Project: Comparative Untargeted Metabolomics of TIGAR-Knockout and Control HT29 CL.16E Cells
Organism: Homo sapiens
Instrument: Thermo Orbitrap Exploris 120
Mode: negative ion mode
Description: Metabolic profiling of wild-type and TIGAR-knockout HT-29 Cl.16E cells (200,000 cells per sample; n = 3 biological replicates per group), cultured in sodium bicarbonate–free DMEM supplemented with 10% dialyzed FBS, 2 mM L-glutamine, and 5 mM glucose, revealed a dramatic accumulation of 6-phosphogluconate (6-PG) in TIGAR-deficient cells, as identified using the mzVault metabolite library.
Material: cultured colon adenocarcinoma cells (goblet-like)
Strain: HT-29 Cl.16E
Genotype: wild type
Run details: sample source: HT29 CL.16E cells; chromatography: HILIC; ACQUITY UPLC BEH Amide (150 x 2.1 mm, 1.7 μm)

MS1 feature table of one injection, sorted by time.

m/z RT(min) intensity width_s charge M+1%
164.955 5.17 2.9e6 38 - -
644.030 5.17 1.9e6 4 1 21
202.072 5.17 1.1e6 3 - -
128.035 5.17 1.1e6 9 - -
96.977 5.17 9.3e5 59 - -
225.052 5.17 7.9e5 5 - -
629.060 5.17 1.9e6 4 1 30
267.029 5.17 4.7e5 1 - -
628.558 5.18 6.4e5 2 - -
496.074 5.18 6.2e5 3 - -
317.099 5.18 5.6e5 3 - -
636.044 5.18 5.0e5 4 - -
203.067 5.18 4.9e5 2 - -
311.019 5.18 4.8e5 2 - -
402.028 5.18 1.5e6 2 1 19
312.856 5.18 1.3e6 2 - -
306.857 5.18 6.8e5 2 - -
234.872 5.18 5.7e5 2 - -
174.937 5.18 5.5e5 2 - -
314.858 5.18 5.1e5 2 - -
326.067 5.19 9.9e5 2 1 13
309.856 5.19 8.7e5 2 - -
226.996 5.19 8.2e5 2 - -
240.871 5.19 8.0e5 2 - -
310.855 5.19 7.6e5 2 - -
291.083 5.19 7.4e5 1 - -
135.945 5.19 6.4e5 24 - -
237.871 5.19 5.9e5 2 - -
238.870 5.19 5.4e5 2 - -
195.906 5.19 5.1e5 6 - -
308.855 5.19 4.8e5 2 - -
194.906 5.19 2.9e6 3 - -
112.052 5.19 1.2e6 29 - -
118.051 5.19 3.2e6 8 1 4
74.025 5.19 1.3e6 5 - -
561.108 5.19 1.3e6 2 1 22
272.054 5.19 9.0e5 2 - -
116.929 5.19 8.5e5 7 - -
133.014 5.20 5.2e6 5 - -
333.059 5.20 8.6e5 3 - -
406.092 5.20 6.1e5 2 - -
88.040 5.21 2.6e6 1 - -
115.004 5.21 2.1e6 2 - -
394.056 5.21 1.8e6 4 1 14
154.947 5.21 1.2e6 7 - -
508.118 5.21 1.1e6 4 1 19
172.958 5.21 1.1e6 7 - -
196.994 5.21 6.7e5 5 - -
609.129 5.21 5.1e5 4 - -
552.108 5.21 2.0e6 3 1 22
286.050 5.21 1.7e6 4 - -
224.068 5.21 1.5e6 4 1 9
585.106 5.21 1.2e6 3 1 20
226.083 5.21 7.3e5 5 - -
252.063 5.21 5.6e5 5 - -
346.055 5.22 3.9e6 3 1 12
281.058 5.22 1.8e6 3 2 18
96.970 5.22 1.5e6 3 - -
260.071 5.22 5.8e5 5 - -
336.051 5.22 6.0e5 5 - -
274.105 5.23 1.5e6 2 1 10
160.062 5.23 9.5e5 2 - -
287.049 5.23 7.4e5 2 - -
229.083 5.23 6.7e5 2 - -
272.883 5.23 5.6e5 6 - -
115.004 5.23 2.3e6 3 1 5
174.947 5.23 1.5e6 1 - -
154.012 5.23 8.3e5 4 - -
114.020 5.23 5.0e5 4 - -
535.037 5.24 2.5e6 2 1 15
96.960 5.24 1.8e6 4 - -
586.059 5.24 1.1e6 4 - -
272.089 5.24 4.9e6 3 1 11
112.961 5.24 1.9e6 3 - -
153.991 5.24 1.6e6 2 - -
309.040 5.24 9.8e5 3 1 12
302.045 5.24 8.4e5 5 - -
459.059 5.24 6.2e5 2 - -
296.056 5.24 5.9e5 3 - -
198.017 5.24 1.1e6 1 - -
306.048 5.24 9.1e5 7 - -
473.081 5.24 6.9e5 2 - -
259.023 5.24 6.1e5 2 - -
231.968 5.24 6.0e5 2 - -
174.947 5.25 3.0e6 2 - -
324.946 5.25 2.5e6 2 - -
352.045 5.25 9.3e5 3 - -
588.105 5.25 8.8e5 3 1 24
259.039 5.25 5.1e5 10 - -
323.989 5.25 4.9e5 2 - -
78.959 5.25 4.5e6 3 - -
246.968 5.25 3.3e6 2 1 4
228.958 5.25 3.1e6 2 1 4
338.049 5.25 9.6e5 8 - -
736.121 5.25 6.7e5 2 1 30
534.026 5.25 6.0e5 2 - -
254.078 5.25 5.4e5 5 - -
481.096 5.25 5.0e5 2 - -
338.988 5.26 4.6e6 2 1 6
398.955 5.26 2.3e6 2 - -
